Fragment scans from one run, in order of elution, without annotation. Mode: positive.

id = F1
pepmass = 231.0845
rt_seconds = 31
[127.0746,59]
[130.0969,59]
[159.0783,43]
[168.0713,43]
[168.9969,37]
[187.1078,39]
[194.0795,39]
[201.0399,36]
[215.0742,43]
[231.0831,999]

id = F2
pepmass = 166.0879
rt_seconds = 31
[103.0552,43]
[120.0810,999]
[121.0844,90]
[131.0486,43]
[149.0612,48]
[166.0868,468]

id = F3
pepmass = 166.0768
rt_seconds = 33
[103.0522,60]
[120.0812,999]
[121.0828,75]
[131.0501,45]

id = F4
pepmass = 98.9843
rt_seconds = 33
[80.9744,48]
[98.9852,999]

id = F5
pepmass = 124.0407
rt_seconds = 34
[79.0523,51]
[81.0704,105]
[95.0512,54]
[106.0405,77]
[124.0394,999]

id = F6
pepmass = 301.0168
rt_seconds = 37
[185.0818,174]
[186.0901,476]
[187.0941,62]
[193.0305,76]
[221.0585,999]
[222.0638,146]
[223.0551,176]
[284.1161,160]
[299.1542,109]
[301.0160,251]

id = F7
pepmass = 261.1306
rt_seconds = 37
[85.0304,110]
[99.0490,89]
[140.9252,92]
[156.0651,107]
[194.1243,107]
[202.0683,92]
[207.0361,104]
[222.0786,98]
[242.1108,165]
[261.1331,999]

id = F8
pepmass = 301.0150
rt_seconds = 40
[151.0361,67]
[157.0820,66]
[185.0797,192]
[186.0916,292]
[204.0349,114]
[221.0594,999]
[222.0555,101]
[223.0521,130]
[284.1138,67]
[301.0167,221]

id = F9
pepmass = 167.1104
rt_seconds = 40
[120.0801,677]
[122.0147,354]
[141.0438,279]
[142.0224,344]
[143.9937,269]
[148.0389,430]
[150.0691,408]
[154.0365,354]
[162.9947,269]
[167.1082,999]

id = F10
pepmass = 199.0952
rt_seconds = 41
[112.0431,93]
[113.0987,88]
[119.0863,88]
[128.9504,93]
[163.0690,112]
[164.0587,109]
[168.0719,112]
[181.0906,109]
[190.0480,99]
[199.0945,999]

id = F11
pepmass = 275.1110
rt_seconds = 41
[112.0298,72]
[133.0265,118]
[136.0617,72]
[168.1390,70]
[196.0647,100]
[203.0841,81]
[205.0564,77]
[235.0608,74]
[269.9575,74]
[275.1123,999]

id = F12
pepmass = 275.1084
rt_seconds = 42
[124.0844,71]
[135.0565,69]
[167.0651,61]
[168.1417,67]
[208.0703,87]
[217.1033,81]
[233.0678,116]
[258.1552,73]
[260.1089,89]
[275.1086,999]

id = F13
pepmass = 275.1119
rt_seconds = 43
[115.0877,89]
[118.0516,86]
[125.0606,83]
[137.0659,89]
[153.0308,80]
[211.0918,83]
[217.1032,165]
[258.1200,89]
[259.1191,129]
[275.1099,999]

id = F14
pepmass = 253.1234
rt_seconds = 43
[87.0423,91]
[108.0420,93]
[121.0376,298]
[207.0647,93]
[234.9969,83]
[235.0774,85]
[235.1066,336]
[236.0851,83]
[236.1136,112]
[253.1201,999]

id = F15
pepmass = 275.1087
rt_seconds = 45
[112.0646,40]
[117.0687,41]
[153.0888,54]
[156.0357,41]
[177.0966,81]
[187.0190,49]
[207.9839,40]
[209.1435,50]
[259.1110,41]
[275.1096,999]

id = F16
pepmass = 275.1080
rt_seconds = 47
[101.0596,73]
[129.0878,51]
[141.0030,60]
[148.0558,52]
[185.0826,79]
[212.1277,52]
[214.0954,73]
[223.0422,62]
[239.1390,80]
[275.1105,999]

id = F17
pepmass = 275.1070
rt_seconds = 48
[119.0647,50]
[123.0863,53]
[137.0583,55]
[141.0512,82]
[179.0638,55]
[189.7857,50]
[246.0205,50]
[255.0854,60]
[257.1124,57]
[275.1111,999]

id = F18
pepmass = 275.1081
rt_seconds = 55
[99.0812,143]
[157.0613,73]
[165.0548,83]
[180.1123,103]
[189.0577,85]
[217.0713,83]
[231.0966,73]
[241.0491,70]
[244.1494,73]
[275.1108,999]

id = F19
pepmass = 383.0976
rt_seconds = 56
[85.0315,127]
[181.0846,205]
[221.0821,121]
[225.1082,476]
[226.1172,199]
[247.0929,121]
[298.1060,170]
[305.1002,107]
[365.1872,121]
[383.0938,999]

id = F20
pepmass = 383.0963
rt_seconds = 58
[181.0844,244]
[183.0993,244]
[221.0360,133]
[221.0797,130]
[223.0965,457]
[225.1104,999]
[226.1151,241]
[232.1236,152]
[381.1230,140]
[383.1003,853]

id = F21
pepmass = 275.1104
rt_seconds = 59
[120.0878,39]
[151.0753,57]
[161.0949,34]
[169.0872,32]
[183.0683,42]
[191.1040,32]
[203.0030,34]
[206.9839,34]
[228.9819,34]
[275.1107,999]

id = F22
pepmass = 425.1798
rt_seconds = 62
[171.0508,55]
[181.0823,79]
[183.0953,91]
[207.0704,85]
[223.0950,111]
[225.1089,209]
[263.0797,62]
[265.0670,61]
[269.1012,75]
[425.1795,999]

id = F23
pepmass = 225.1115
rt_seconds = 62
[84.9597,59]
[133.0652,71]
[137.0603,80]
[143.1137,64]
[181.9512,62]
[184.0703,66]
[207.1005,139]
[212.1559,62]
[223.0929,62]
[225.1111,999]

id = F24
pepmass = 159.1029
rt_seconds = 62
[90.9514,58]
[91.0504,68]
[97.0637,216]
[123.0822,58]
[125.0032,94]
[135.0793,85]
[135.9869,85]
[141.0916,999]
[142.0948,184]
[159.0995,143]

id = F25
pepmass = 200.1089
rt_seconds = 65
[95.0481,155]
[99.0429,130]
[125.0659,144]
[158.0467,110]
[176.0186,117]
[181.0448,206]
[181.0836,175]
[183.1228,103]
[192.0800,155]
[200.1055,999]

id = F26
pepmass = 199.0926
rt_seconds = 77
[95.0142,97]
[117.9295,97]
[118.9215,90]
[131.9744,90]
[143.0025,90]
[155.1039,141]
[175.0009,79]
[181.0844,207]
[183.1046,102]
[199.0929,999]

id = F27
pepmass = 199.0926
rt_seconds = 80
[127.1097,93]
[135.0796,93]
[141.0891,137]
[153.0905,96]
[163.0714,99]
[181.0866,158]
[181.1115,129]
[182.0884,169]
[183.1032,108]
[199.0947,999]

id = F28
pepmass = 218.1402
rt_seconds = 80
[99.0569,75]
[145.0998,65]
[155.1090,94]
[165.0878,67]
[170.0327,94]
[182.8389,57]
[183.1024,999]
[184.1251,71]
[201.1158,163]
[212.0197,55]

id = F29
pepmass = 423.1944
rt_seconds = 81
[139.0386,46]
[223.0935,999]
[224.0918,118]
[225.1097,456]
[247.1195,45]
[277.0525,48]
[289.1369,46]
[291.0893,73]
[332.0855,46]
[382.2181,59]

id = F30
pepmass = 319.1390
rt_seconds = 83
[107.0726,67]
[151.1018,80]
[223.0926,107]
[257.0630,75]
[300.1830,61]
[301.2025,61]
[303.1448,150]
[317.1254,251]
[317.1692,100]
[319.1382,999]
